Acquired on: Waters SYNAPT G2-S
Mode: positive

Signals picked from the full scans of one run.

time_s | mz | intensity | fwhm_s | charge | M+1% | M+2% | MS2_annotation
71 | 721.5037 | 2.0e5 | 13 | - | - | - |
71 | 663.4506 | 1.5e5 | 13 | 1 | 44 | - | Tris(2,4-di-tert-butylphenyl)phosphate, C42H63O4P [M+H]+
71 | 701.4060 | 2.5e4 | 24 | - | - | - |
71 | 723.5101 | 2.4e4 | 17 | - | - | - |
71 | 327.0775 | 2.2e4 | 13 | - | - | - |
71 | 680.4785 | 1.4e4 | 17 | - | - | - |
71 | 607.3876 | 1.1e4 | 13 | 1 | 44 | - |
75 | 430.2418 | 2.8e5 | 12 | - | - | - |
75 | 533.3456 | 1.4e4 | 12 | - | - | - |
75 | 285.2205 | 1.2e4 | 12 | - | - | - |
75 | 485.3005 | 9.3e3 | 21 | - | - | - |
75 | 251.0464 | 8.9e3 | 13 | - | - | - |
75 | 399.2478 | 8.8e3 | 17 | - | - | - |
75 | 267.2104 | 8.6e3 | 12 | - | - | - |
75 | 109.1013 | 5.4e3 | 17 | - | - | - |
75 | 123.1170 | 3.7e3 | 17 | - | - | - |
75 | 215.1790 | 3.6e3 | 29 | - | - | - |
75 | 175.1481 | 3.5e3 | 25 | - | - | - |
80 | 385.2724 | 2.2e5 | 14 | - | - | - |
80 | 119.0857 | 5.2e4 | 26 | - | - | - |
80 | 300.2163 | 2.5e4 | 14 | 1 | 30 | - |
80 | 523.3011 | 1.9e4 | 22 | - | - | - |
80 | 479.2741 | 1.0e4 | 14 | - | - | - |
80 | 577.3671 | 8.4e3 | 47 | - | - | - |
80 | 459.3035 | 6.6e3 | 12 | - | - | - |
80 | 133.0647 | 5.1e3 | 17 | - | - | - |
80 | 105.0698 | 4.5e3 | 26 | - | - | - |
80 | 145.1012 | 4.2e3 | 21 | - | - | - |
80 | 177.1119 | 4.1e3 | 22 | - | - | - |
80 | 118.0652 | 3.5e3 | 29 | - | - | - |
80 | 283.1742 | 3.5e3 | 26 | - | - | - |
80 | 159.1168 | 3.5e3 | 17 | - | - | - |
80 | 128.0622 | 3.3e3 | 21 | - | - | - |
80 | 135.0808 | 2.9e3 | 26 | - | - | - |
80 | 121.1013 | 2.8e3 | 17 | - | - | - |
80 | 131.0856 | 2.7e3 | 21 | - | - | - |
80 | 107.0855 | 2.7e3 | 22 | - | - | - |
80 | 445.2882 | 2.6e3 | 26 | - | - | - |
80 | 363.3091 | 2.5e3 | 21 | - | - | - |
80 | 375.2134 | 2.2e3 | 26 | - | - | - |
80 | 211.1479 | 2.1e3 | 26 | - | - | - |
80 | 227.1805 | 1.9e3 | 22 | - | - | - |
80 | 123.0803 | 1.8e3 | 22 | - | - | - |
84 | 732.5436 | 1.9e4 | 29 | - | - | - |
84 | 722.5014 | 1.4e4 | 29 | - | - | - |
84 | 621.3958 | 9.2e3 | 22 | - | - | - |
84 | 327.2002 | 2.5e3 | 22 | - | - | - |
88 | 704.5104 | 1.5e4 | 25 | - | - | - |
88 | 489.3176 | 8.3e3 | 29 | 1 | 27 | - |
92 | 133.0762 | 5.3e5 | 17 | - | - | - |
92 | 748.5350 | 1.4e4 | 26 | - | - | - |
101 | 806.5658 | 7.4e6 | 14 | 1 | 60 | - | C46H80NO8P [M+H]+
101 | 804.5497 | 9.5e5 | 14 | 1 | 48 | - |
101 | 844.5217 | 3.1e5 | 14 | 1 | 46 | - |
101 | 829.5511 | 8.4e4 | 14 | - | - | - |
101 | 794.5650 | 3.2e4 | 21 | - | - | - |
101 | 843.5864 | 2.2e4 | 26 | - | - | - |
101 | 822.5307 | 2.1e4 | 35 | - | - | - |
101 | 826.5298 | 1.7e4 | 14 | - | - | - |
105 | 782.5656 | 4.5e6 | 14 | - | - | - |
105 | 756.5500 | 7.7e5 | 21 | - | - | - |
105 | 838.5550 | 3.4e5 | 18 | - | - | - |
105 | 820.5299 | 1.9e5 | 14 | - | - | - |
105 | 797.5320 | 6.5e4 | 30 | - | - | - |
105 | 815.5580 | 5.5e4 | 13 | - | - | - |
105 | 732.5494 | 5.1e4 | 13 | - | - | - |
105 | 798.5577 | 4.8e4 | 13 | 1 | 41 | - |
105 | 766.5316 | 4.7e4 | 25 | - | - | - |
105 | 124.9998 | 1.7e4 | 13 | - | - | - |
105 | 623.5001 | 1.6e4 | 13 | - | - | - |
105 | 836.5398 | 1.6e4 | 13 | - | - | - |
105 | 788.5176 | 1.6e4 | 23 | - | - | - |
105 | 816.6196 | 6.9e3 | 18 | - | - | - |
105 | 786.5005 | 6.1e3 | 13 | - | - | - |
110 | 184.0734 | 5.0e5 | 13 | 1 | 5 | - | C5H15NO4P+
110 | 791.5583 | 1.6e5 | 26 | 1 | 41 | - |
110 | 846.5432 | 9.2e4 | 18 | 1 | 45 | - |
110 | 385.2722 | 7.5e4 | 18 | 1 | 25 | - |
110 | 849.4415 | 6.2e4 | 23 | - | - | - |
110 | 636.3842 | 6.2e4 | 30 | 1 | 34 | - |
110 | 798.5234 | 3.4e4 | 13 | - | - | - |
110 | 830.5123 | 3.3e4 | 18 | - | - | - |
110 | 599.5001 | 3.2e4 | 23 | - | - | - |
110 | 812.5377 | 2.6e4 | 13 | - | - | - |
110 | 796.5157 | 2.0e4 | 30 | - | - | - |
110 | 339.2879 | 2.0e4 | 26 | - | - | - |
110 | 337.2728 | 1.9e4 | 23 | - | - | - |
110 | 817.5719 | 1.8e4 | 13 | - | - | - |
110 | 832.5282 | 1.6e4 | 30 | - | - | - |
110 | 789.5404 | 1.5e4 | 30 | - | - | - |
110 | 133.0860 | 1.3e4 | 30 | - | - | - |
110 | 478.2925 | 9.3e3 | 18 | - | - | - |
110 | 804.4981 | 8.2e3 | 30 | - | - | - |
110 | 763.5080 | 7.2e3 | 23 | - | - | - |
110 | 835.5285 | 4.4e3 | 18 | - | - | - |
110 | 770.4954 | 4.2e3 | 26 | - | - | - |
110 | 795.4991 | 4.2e3 | 23 | - | - | - |
113 | 209.1535 | 8.8e3 | 34 | - | - | - |
113 | 305.1563 | 6.4e3 | 16 | - | - | - |
118 | 277.1042 | 1.7e4 | 30 | - | - | - |
